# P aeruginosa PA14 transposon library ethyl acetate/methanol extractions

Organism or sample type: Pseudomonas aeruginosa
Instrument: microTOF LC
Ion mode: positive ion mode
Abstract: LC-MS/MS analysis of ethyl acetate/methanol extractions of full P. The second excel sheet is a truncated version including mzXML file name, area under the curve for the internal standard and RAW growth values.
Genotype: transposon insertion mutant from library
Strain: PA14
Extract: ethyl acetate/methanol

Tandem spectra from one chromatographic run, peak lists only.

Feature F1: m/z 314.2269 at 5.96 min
(312.366 100)|(175.067 34)|(186.054 14)|(188.071 14)|(147.067 10)|(146.062 9)|(202.087 9)|(260.057 8)|(170.093 8)|(174.059 7)|(226.130 7)|(228.090 7)|(312.219 6)|(133.054 5)|(176.072 5)

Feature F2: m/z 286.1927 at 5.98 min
(175.064 100)|(186.059 79)|(188.073 33)|(146.061 31)|(174.058 23)|(189.080 20)|(176.064 20)|(187.062 18)|(163.060 13)|(202.092 13)|(200.080 12)|(130.064 12)|(207.119 11)|(216.103 11)|(144.081 11)|(185.089 10)|(215.092 9)|(228.147 9)|(95.087 9)|(162.053 9)|(198.093 9)|(159.064 9)

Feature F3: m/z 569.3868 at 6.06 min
(311.295 100)|(368.355 43)|(369.350 16)|(225.150 14)|(286.180 12)|(254.190 11)|(148.064 11)|(370.358 10)|(329.086 10)|(371.204 10)|(394.372 10)|(450.434 10)|(102.095 9)|(302.142 9)|(312.286 9)|(372.237 9)|(523.800 9)|(535.314 9)|(314.209 8)|(315.221 8)|(197.098 8)|(239.087 8)

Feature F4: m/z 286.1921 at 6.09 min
(186.056 100)|(175.064 47)|(187.057 18)|(174.058 15)|(177.071 13)|(188.069 11)|(200.075 11)|(146.061 8)|(159.068 7)|(183.072 7)|(185.087 6)|(173.089 6)|(192.073 6)|(243.055 6)|(272.159 6)|(147.077 5)|(176.079 5)|(109.098 5)|(160.063 5)|(170.069 5)|(212.102 5)|(201.960 4)

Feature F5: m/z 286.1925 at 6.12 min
(186.056 100)|(175.063 49)|(188.072 40)|(147.069 18)|(176.070 17)|(159.077 14)|(203.094 14)|(189.083 13)|(187.055 12)|(200.076 10)|(198.093 10)|(172.077 10)|(174.046 10)|(146.064 9)|(148.064 9)|(118.070 8)|(130.064 8)|(201.080 8)|(161.056 8)|(174.107 8)|(236.218 8)|(129.070 7)

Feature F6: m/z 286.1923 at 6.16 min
(186.056 100)|(175.065 31)|(188.075 14)|(176.070 12)|(202.090 12)|(162.059 12)|(159.072 11)|(146.058 11)|(174.054 9)|(161.064 8)|(187.069 7)|(120.045 6)|(147.064 6)|(201.082 5)|(189.078 5)|(228.118 5)|(134.056 5)|(183.084 5)|(204.094 4)|(158.053 4)|(200.082 4)|(153.124 4)

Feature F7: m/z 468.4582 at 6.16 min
(368.353 100)|(311.293 90)|(410.738 20)|(329.316 19)|(328.328 16)|(369.351 16)|(128.109 14)|(102.094 13)|(434.705 13)|(85.061 12)|(396.385 11)|(429.101 11)|(430.277 11)|(71.091 10)|(312.295 10)|(413.378 10)|(414.273 9)|(270.174 8)|(313.311 8)|(370.336 8)|(412.368 7)

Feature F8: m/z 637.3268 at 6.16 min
(581.243 100)|(393.087 51)|(337.022 42)|(525.178 36)|(239.055 21)|(582.238 15)|(147.114 15)|(286.171 13)|(260.992 11)|(379.315 10)|(289.025 10)|(339.033 10)|(191.016 10)|(469.096 10)|(141.060 9)|(230.986 9)|(363.288 9)|(228.041 9)|(397.236 9)|(233.122 8)|(629.895 8)|(356.336 8)

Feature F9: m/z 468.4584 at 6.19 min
(368.352 100)|(311.294 69)|(369.351 20)|(123.122 19)|(328.334 17)|(313.299 12)|(246.154 8)|(412.380 8)|(291.185 8)|(342.279 8)|(215.091 6)|(268.166 6)|(329.330 6)|(312.300 4)

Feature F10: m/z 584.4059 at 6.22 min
(437.320 100)|(239.162 99)|(385.222 82)|(438.220 55)|(438.324 45)|(89.063 41)|(159.072 36)|(133.076 35)|(286.176 35)|(322.207 34)|(314.202 32)|(110.099 31)|(202.059 31)|(260.159 31)|(385.772 31)|(566.424 31)|(581.343 31)|(424.204 30)|(567.320 30)|(260.066 29)|(214.018 28)|(254.128 28)

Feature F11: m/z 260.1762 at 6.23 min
(175.065 100)|(147.065 24)|(258.149 23)|(242.141 17)

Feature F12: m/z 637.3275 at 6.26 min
(581.242 100)|(337.024 66)|(393.086 54)|(525.179 51)|(582.243 26)|(147.119 18)|(239.053 12)|(469.120 12)|(338.028 12)|(394.083 10)|(526.183 9)|(189.170 8)|(175.016 7)|(227.051 6)|(263.004 5)|(105.068 4)|(163.008 4)|(91.059 4)|(155.086 4)|(213.031 4)|(471.146 4)|(179.890 4)

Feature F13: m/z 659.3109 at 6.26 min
(332.052 100)|(308.333 92)|(301.134 85)|(582.266 62)|(357.227 54)|(391.162 54)|(425.137 49)

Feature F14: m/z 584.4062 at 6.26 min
(437.329 100)|(385.229 76)|(438.317 49)|(283.268 47)|(211.128 44)|(239.165 39)|(313.198 34)|(265.158 33)|(187.066 32)|(273.200 32)|(472.060 30)|(286.188 28)|(267.203 28)|(368.351 27)|(317.158 26)|(377.220 25)|(221.145 24)|(287.154 23)|(408.327 23)|(581.381 23)|(261.106 22)|(439.218 22)

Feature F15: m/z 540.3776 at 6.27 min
(525.282 100)|(315.220 75)|(518.314 75)|(538.340 67)|(100.123 64)|(260.169 64)|(184.891 61)|(441.214 56)|(283.182 53)

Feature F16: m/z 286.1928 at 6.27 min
(186.057 100)|(175.066 43)|(174.048 24)|(146.062 21)|(188.068 18)|(200.085 15)|(176.068 15)|(202.083 12)|(199.089 10)|(273.205 10)|(159.072 9)|(177.071 9)|(189.086 8)|(232.179 8)|(284.331 8)|(187.061 8)|(130.071 7)|(264.142 7)|(149.136 7)|(173.082 7)|(284.202 7)|(254.078 6)

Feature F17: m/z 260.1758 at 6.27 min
(175.063 100)|(188.074 50)|(228.137 29)|(147.076 25)|(159.072 21)|(189.162 21)|(186.062 17)|(177.071 17)|(189.074 15)

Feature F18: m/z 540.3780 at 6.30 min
(537.332 100)|(381.192 87)|(162.052 79)|(359.133 77)|(167.023 74)|(413.288 72)|(255.248 67)|(499.294 64)|(471.326 62)|(426.373 56)|(286.172 51)|(470.220 49)|(522.108 49)

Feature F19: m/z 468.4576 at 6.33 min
(368.356 100)|(311.300 56)|(328.330 25)|(369.353 23)|(312.302 9)|(329.329 8)|(102.094 6)|(174.116 5)|(370.366 5)|(351.123 5)|(128.109 4)|(85.067 4)|(300.140 4)|(412.395 4)|(420.302 4)|(465.312 4)|(337.171 3)|(394.372 3)|(408.289 3)|(368.797 2)

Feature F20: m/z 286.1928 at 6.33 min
(175.062 100)|(186.057 100)|(188.068 44)|(176.072 27)|(174.057 20)|(272.205 18)|(147.072 18)|(148.064 11)|(222.132 11)|(284.299 11)|(187.064 10)|(202.093 10)|(214.096 10)|(201.086 10)|(134.064 9)|(146.066 9)|(162.053 9)|(222.912 9)|(216.141 8)|(159.057 8)|(242.129 8)|(273.222 7)

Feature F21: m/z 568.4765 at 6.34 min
(368.352 100)|(369.360 32)|(311.299 23)|(294.068 13)|(328.321 10)|(286.194 10)|(312.302 10)|(123.120 8)|(394.382 8)|(197.068 8)|(565.260 7)|(566.353 6)|(314.215 6)|(102.091 6)|(295.071 5)|(401.109 5)|(370.360 5)|(242.152 5)|(274.171 5)|(289.048 5)|(269.181 5)|(291.154 4)

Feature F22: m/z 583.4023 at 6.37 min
(239.159 100)|(437.321 91)|(368.358 64)|(385.219 60)|(327.232 53)|(369.351 46)|(311.310 34)|(438.330 27)|(413.263 24)|(169.048 23)|(102.098 21)|(240.160 20)|(156.128 18)|(472.241 17)|(328.323 16)|(302.220 16)|(495.386 15)|(186.098 15)|(270.184 15)|(419.323 15)|(299.136 14)|(440.172 14)

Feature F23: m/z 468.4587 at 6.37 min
(368.353 100)|(311.295 59)|(328.326 37)|(369.351 19)|(102.093 11)|(370.363 8)|(95.080 6)|(312.293 5)|(88.074 5)|(280.188 5)|(140.070 4)|(465.300 4)|(329.329 4)|(267.270 3)|(332.076 3)|(368.190 3)|(368.777 3)|(367.994 3)|(174.115 3)|(448.394 3)

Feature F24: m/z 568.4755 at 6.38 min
(368.352 100)|(311.294 37)|(369.353 32)|(294.060 19)|(123.117 16)|(395.361 13)|(273.111 10)|(328.315 8)|(312.289 8)|(102.096 7)|(535.314 7)|(79.052 7)|(330.208 7)|(276.095 6)|(243.085 6)|(284.224 6)|(283.076 6)|(288.045 6)|(327.043 6)|(367.725 6)|(141.166 6)|(297.276 6)

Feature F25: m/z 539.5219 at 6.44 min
(496.293 100)|(265.255 46)|(247.245 44)|(121.102 27)|(497.299 27)|(177.166 23)|(109.105 20)|(257.248 20)|(275.263 20)|(81.071 17)|(95.085 14)|(123.116 13)|(163.144 13)|(283.258 13)|(239.230 12)|(498.278 11)|(197.188 10)|(97.098 10)|(111.078 10)|(309.286 9)|(71.086 9)|(99.081 9)

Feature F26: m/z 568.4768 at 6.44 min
(368.351 100)|(294.060 46)|(311.295 40)|(369.351 38)|(265.253 30)|(295.065 25)|(283.269 24)|(247.248 20)|(191.184 16)|(286.183 16)|(116.937 13)|(84.088 11)|(195.179 10)|(167.147 10)|(210.204 10)|(343.261 10)|(135.121 10)|(149.137 10)|(354.341 10)|(140.130 9)|(389.400 9)|(124.115 9)

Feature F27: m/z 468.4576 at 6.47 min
(368.354 100)|(311.293 66)|(369.353 28)|(328.331 15)|(312.297 10)|(466.440 8)|(84.083 7)|(135.099 6)|(283.258 6)|(103.092 6)|(268.178 6)|(395.462 5)|(330.337 5)|(315.109 5)|(368.029 5)|(252.183 4)|(364.214 4)|(427.314 4)|(85.067 4)|(256.973 4)|(425.257 4)|(102.098 4)

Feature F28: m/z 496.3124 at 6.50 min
(269.118 100)|(346.303 41)|(335.979 37)|(397.378 36)|(83.086 35)|(396.413 31)|(422.828 27)|(494.224 27)|(493.827 26)

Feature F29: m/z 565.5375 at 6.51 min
(265.256 100)|(191.184 34)|(153.134 25)|(266.263 25)|(529.496 20)|(97.105 19)|(247.247 19)|(294.063 19)|(167.139 18)|(286.191 18)|(248.248 16)|(177.163 16)|(123.123 14)|(181.153 14)|(163.144 12)|(121.102 11)|(283.269 11)|(284.296 9)|(368.348 9)|(221.240 8)|(511.480 8)|(110.113 8)

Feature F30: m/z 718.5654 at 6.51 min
(577.521 100)|(578.512 34)|(239.235 22)|(314.272 19)|(283.284 18)|(265.250 15)|(308.305 14)|(341.311 14)|(343.317 14)|(205.198 13)|(409.302 12)|(496.302 12)|(95.087 11)|(579.513 11)|(716.391 11)|(133.084 11)|(325.247 11)|(137.136 10)|(282.285 10)|(418.280 10)|(293.246 10)|(313.267 10)

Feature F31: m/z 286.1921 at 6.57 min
(175.067 100)|(186.057 85)|(188.073 52)|(176.072 34)|(284.300 32)|(187.059 23)|(147.067 19)|(146.067 15)|(172.078 13)|(202.087 11)|(241.201 11)|(242.251 11)|(172.170 10)|(216.797 10)|(256.135 10)|(184.083 8)|(203.085 8)|(158.069 7)|(160.087 7)|(214.096 7)|(284.189 7)|(189.083 6)

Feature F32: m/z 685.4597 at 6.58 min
(409.255 100)|(327.232 90)|(229.140 81)|(385.248 73)|(384.160 71)|(401.287 63)|(188.077 61)|(313.255 59)|(429.248 59)|(496.261 59)|(217.107 56)|(274.181 56)|(201.073 46)

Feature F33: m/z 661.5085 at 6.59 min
(495.265 100)|(551.325 96)|(383.141 80)|(496.283 42)|(316.014 41)|(287.187 38)|(509.990 38)|(344.170 35)|(286.183 32)|(439.207 31)|(552.332 29)|(659.323 29)|(363.277 28)|(288.192 27)

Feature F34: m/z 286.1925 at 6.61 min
(186.057 100)|(175.067 38)|(146.063 22)|(188.071 16)|(202.086 11)|(174.056 11)|(200.070 10)|(284.301 9)|(147.067 9)|(187.067 8)|(176.072 6)|(272.203 6)|(258.209 6)|(158.061 5)|(159.061 5)|(185.081 5)|(273.158 5)|(132.049 5)|(282.282 4)|(162.061 4)|(189.076 4)|(216.103 4)

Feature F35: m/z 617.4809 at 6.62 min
(288.202 100)|(253.134 94)|(159.016 85)|(272.200 76)|(325.177 64)|(271.192 61)

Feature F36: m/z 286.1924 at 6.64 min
(186.057 100)|(175.064 97)|(146.057 38)|(147.069 26)|(188.070 25)|(187.055 25)|(176.069 24)|(174.061 17)|(189.071 17)|(214.089 15)|(201.082 13)|(202.089 12)|(240.152 12)|(170.035 11)|(210.092 10)|(193.065 10)|(268.166 10)|(183.075 9)|(200.085 9)|(185.077 8)|(198.083 8)|(158.069 7)

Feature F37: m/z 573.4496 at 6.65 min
(286.171 100)|(288.209 84)|(158.960 71)|(552.360 67)|(304.139 56)|(571.342 56)|(272.210 53)|(386.186 53)|(571.498 51)|(252.880 49)|(310.227 47)|(385.272 47)|(175.066 44)|(185.081 44)|(444.218 44)|(274.159 42)|(511.285 42)

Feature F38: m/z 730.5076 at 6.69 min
(686.442 100)|(685.435 47)|(687.441 38)|(689.454 12)|(601.494 9)|(509.975 9)|(89.057 8)|(220.075 7)|(366.296 7)|(694.938 7)|(141.158 6)|(332.168 6)|(413.301 6)|(645.509 6)|(188.120 6)|(368.373 6)|(274.181 5)|(479.275 5)|(149.043 5)|(283.172 5)|(591.531 5)|(124.087 5)

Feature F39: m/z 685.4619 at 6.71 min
(178.117 100)|(179.105 77)|(643.472 77)|(144.082 74)|(609.406 72)|(377.200 68)|(233.152 64)|(637.053 62)|(463.281 59)|(283.183 55)|(286.173 55)|(133.091 53)|(430.994 53)|(473.295 51)|(245.197 49)|(331.183 49)|(173.167 47)|(215.102 45)|(376.207 45)|(623.182 45)|(315.120 40)|(496.273 40)

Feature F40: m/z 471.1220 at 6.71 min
(172.118 100)|(116.055 28)|(123.116 10)|(149.121 9)|(118.049 9)|(203.112 9)|(427.270 9)|(468.446 9)|(242.966 8)|(122.072 8)|(426.283 7)|(173.128 6)|(231.132 6)|(235.044 6)|(288.053 6)|(328.312 6)|(249.236 6)|(174.107 6)|(241.964 6)|(286.038 6)|(232.219 5)

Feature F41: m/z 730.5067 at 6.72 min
(686.437 100)|(685.437 57)|(687.448 35)|(166.094 22)|(688.455 12)|(705.447 9)|(133.084 8)|(577.541 7)|(495.268 6)|(505.438 6)|(377.227 6)|(219.084 6)|(591.533 6)|(607.482 6)|(552.348 5)|(581.330 5)|(686.998 5)|(687.967 5)|(341.245 5)|(354.300 5)|(441.042 5)|(686.190 3)

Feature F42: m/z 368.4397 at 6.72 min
(176.081 100)|(188.077 100)|(123.116 93)|(149.136 90)

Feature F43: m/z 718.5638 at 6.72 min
(577.521 100)|(578.523 44)|(551.330 10)|(125.133 9)|(368.349 9)|(123.116 8)|(386.789 8)|(292.156 8)|(97.105 7)|(145.093 7)|(179.173 7)|(427.903 7)|(495.259 7)|(239.255 7)|(71.081 6)|(215.149 6)|(607.403 6)|(385.324 6)|(165.164 6)|(314.201 6)|(99.119 5)|(608.393 5)

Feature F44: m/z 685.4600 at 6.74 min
(89.063 100)|(335.277 75)|(496.271 75)|(552.329 59)|(479.247 52)|(497.293 52)|(645.218 52)|(671.465 52)|(297.320 49)|(354.319 49)|(399.289 48)|(420.276 48)|(638.404 48)|(419.231 46)|(211.092 43)|(371.216 43)|(377.215 43)|(609.394 43)|(642.921 43)|(683.743 43)|(177.114 40)|(347.169 40)

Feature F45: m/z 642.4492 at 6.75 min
(89.057 100)|(177.113 66)|(469.315 58)|(168.104 53)|(377.221 49)|(107.071 47)|(405.653 47)|(146.108 46)|(472.102 46)|(271.150 45)|(133.091 43)|(144.081 41)|(452.451 36)|(564.638 36)|(569.328 36)|(287.143 34)|(575.168 34)|(471.078 32)|(288.192 30)|(545.299 30)|(507.273 28)|(418.240 27)

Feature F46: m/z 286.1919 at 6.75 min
(186.056 100)|(175.064 47)|(187.058 27)|(188.073 22)|(131.069 14)|(202.074 13)|(214.224 11)|(189.071 10)|(147.066 9)|(174.073 9)|(176.072 9)|(268.163 9)|(216.103 8)|(218.151 8)|(198.093 7)|(200.067 7)|(180.172 7)|(148.033 6)|(284.195 5)

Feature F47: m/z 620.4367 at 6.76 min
(502.947 100)|(166.102 85)|(228.109 72)|(513.393 64)|(377.221 62)|(483.148 62)|(177.114 60)|(239.087 57)|(167.098 55)|(384.398 53)|(612.171 53)|(144.089 51)|(415.260 51)|(530.385 49)|(617.434 49)|(445.187 47)|(571.307 47)|(515.344 45)|(89.051 40)|(502.390 40)|(579.640 40)|(613.339 40)

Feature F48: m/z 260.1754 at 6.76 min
(175.062 100)|(188.070 55)|(172.078 36)|(189.083 36)|(147.071 29)|(186.075 27)|(176.074 23)|(159.073 21)|(158.069 17)

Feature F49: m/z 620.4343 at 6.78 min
(177.114 100)|(144.081 91)|(617.445 54)|(221.141 53)|(133.086 50)|(166.094 46)|(89.063 44)|(584.376 38)|(603.341 38)|(377.238 37)|(500.364 37)|(529.417 35)|(413.276 34)|(531.354 34)|(578.337 34)|(481.273 32)|(543.381 29)|(421.245 24)

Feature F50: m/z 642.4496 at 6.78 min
(166.094 100)|(144.082 92)|(135.106 87)|(188.103 83)|(97.092 79)|(580.454 74)|(377.217 70)|(465.148 70)|(146.093 66)|(286.178 66)|(375.182 64)|(175.101 62)|(314.238 57)|(444.287 57)|(472.227 57)|(639.323 57)|(341.292 55)|(147.119 53)|(436.262 53)|(130.159 51)|(270.196 51)|(467.351 51)

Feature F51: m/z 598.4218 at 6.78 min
(596.295 100)|(395.182 31)|(375.206 30)|(593.176 30)|(302.176 29)|(596.596 29)|(221.155 27)|(300.980 27)|(156.144 25)|(290.198 25)|(177.122 24)|(422.239 24)|(527.424 24)|(417.980 23)|(289.210 22)|(184.969 20)|(339.340 20)|(367.139 20)|(469.337 20)|(313.267 19)|(345.390 19)|(596.807 17)

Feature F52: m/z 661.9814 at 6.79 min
(439.206 100)|(495.267 96)|(551.332 92)|(383.139 66)|(607.395 25)|(552.327 23)|(327.078 19)|(496.260 17)|(144.079 15)|(608.386 14)|(133.089 11)|(440.207 10)|(85.102 7)|(158.093 6)|(117.109 6)|(308.121 6)|(457.223 6)|(572.496 6)|(377.217 5)|(89.057 5)|(329.074 5)|(421.257 5)

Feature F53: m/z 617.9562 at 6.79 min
(188.086 100)|(144.083 91)|(166.086 78)|(270.196 78)|(175.101 76)|(595.990 76)|(377.216 67)|(543.381 67)|(177.109 64)|(489.347 58)|(133.087 56)|(249.920 56)|(577.402 56)|(463.267 53)|(114.005 51)|(333.185 51)|(437.261 49)|(134.086 47)|(523.275 47)|(544.496 47)|(599.574 47)|(297.111 42)

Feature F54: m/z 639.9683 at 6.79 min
(166.094 100)|(325.075 67)|(507.762 64)|(188.114 59)|(437.235 59)|(89.060 56)|(175.101 52)|(99.119 49)|(260.170 49)|(177.114 48)|(492.383 46)|(421.270 44)|(612.314 43)|(288.186 41)|(342.246 41)|(283.269 39)|(412.214 39)|(414.287 39)|(636.393 39)|(341.245 36)|(418.879 34)|(419.179 34)

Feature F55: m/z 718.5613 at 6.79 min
(577.513 100)|(578.521 19)|(576.514 13)|(579.518 11)|(173.099 10)|(310.307 9)|(577.249 9)|(686.446 8)|(95.087 8)|(275.122 8)|(282.325 8)|(82.072 8)|(179.173 8)|(495.252 7)|(313.271 7)|(162.029 7)|(247.227 7)|(289.200 6)|(384.223 6)|(575.504 6)|(180.189 6)|(239.249 6)

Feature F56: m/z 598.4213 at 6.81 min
(133.088 100)|(596.301 63)|(428.999 60)|(89.064 51)|(475.253 51)|(465.260 47)|(421.235 45)|(107.078 42)|(588.345 42)|(529.360 41)|(457.347 39)|(419.233 37)|(177.149 36)|(554.359 36)|(561.344 36)|(568.297 36)|(69.070 34)|(396.388 34)|(595.556 34)|(596.630 34)|(414.379 29)|(144.082 28)

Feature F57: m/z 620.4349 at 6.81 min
(133.090 100)|(421.232 65)|(470.375 49)|(583.116 48)|(89.061 47)|(243.126 46)|(144.074 44)|(311.297 41)|(286.810 39)|(463.241 35)|(560.106 35)|(595.649 35)|(377.223 34)|(402.260 29)|(539.586 29)|(131.070 28)|(437.250 27)|(613.335 27)|(617.437 27)|(543.383 25)|(240.974 24)|(409.154 24)

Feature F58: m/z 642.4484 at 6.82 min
(302.154 100)|(188.112 75)|(639.438 64)|(144.074 62)|(133.084 61)|(599.404 54)|(567.294 52)|(311.274 51)|(364.336 48)|(595.696 48)|(217.108 46)|(117.096 44)|(177.115 43)|(261.118 41)|(323.125 41)|(407.312 41)|(199.028 39)|(275.197 39)|(283.302 39)|(377.219 39)|(230.146 36)|(239.177 36)

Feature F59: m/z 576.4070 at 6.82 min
(361.144 100)|(265.160 80)|(559.247 78)|(537.313 71)|(133.092 67)|(538.417 67)|(172.112 65)|(377.198 63)|(105.069 61)|(197.224 61)|(419.228 57)|(459.258 57)|(210.131 55)|(431.140 55)|(337.102 53)|(435.239 53)|(453.933 51)|(539.335 51)|(116.022 49)|(472.381 49)|(573.444 49)|(574.406 49)

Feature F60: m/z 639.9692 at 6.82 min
(444.880 100)|(561.012 90)|(144.082 85)|(111.118 83)|(221.139 80)|(638.423 77)|(177.115 75)|(251.051 73)|(286.184 62)|(287.145 62)|(333.205 62)|(421.232 60)|(89.058 58)|(377.215 58)|(376.196 52)|(557.409 50)|(178.126 48)

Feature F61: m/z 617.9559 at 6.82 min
(188.112 100)|(133.084 98)|(144.082 95)|(240.954 86)|(559.352 84)|(166.094 80)|(265.158 80)|(134.093 75)|(177.123 75)|(221.137 75)|(89.064 68)|(373.247 68)|(367.800 66)|(222.941 61)|(463.255 61)|(243.126 59)|(485.324 59)|(288.204 57)|(311.184 57)|(595.329 57)|(371.243 55)|(334.218 52)

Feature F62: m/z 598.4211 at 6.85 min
(596.289 100)|(378.226 30)|(312.737 26)|(166.098 25)|(87.042 22)|(500.165 19)|(177.114 18)|(145.047 18)|(475.878 18)|(459.298 17)|(421.245 16)|(422.253 16)|(570.319 16)|(329.245 15)|(526.299 15)|(585.672 14)|(179.105 13)|(596.582 12)|(133.088 12)|(227.129 11)|(595.691 11)|(595.034 8)

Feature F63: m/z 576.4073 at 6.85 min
(537.307 100)|(85.103 34)|(166.094 30)|(133.087 29)|(573.443 28)|(89.057 24)|(177.118 24)|(499.381 24)|(288.215 21)|(504.322 20)|(487.221 19)|(361.119 18)|(463.254 18)|(116.015 17)|(551.450 17)|(148.118 16)|(189.066 16)|(487.331 16)
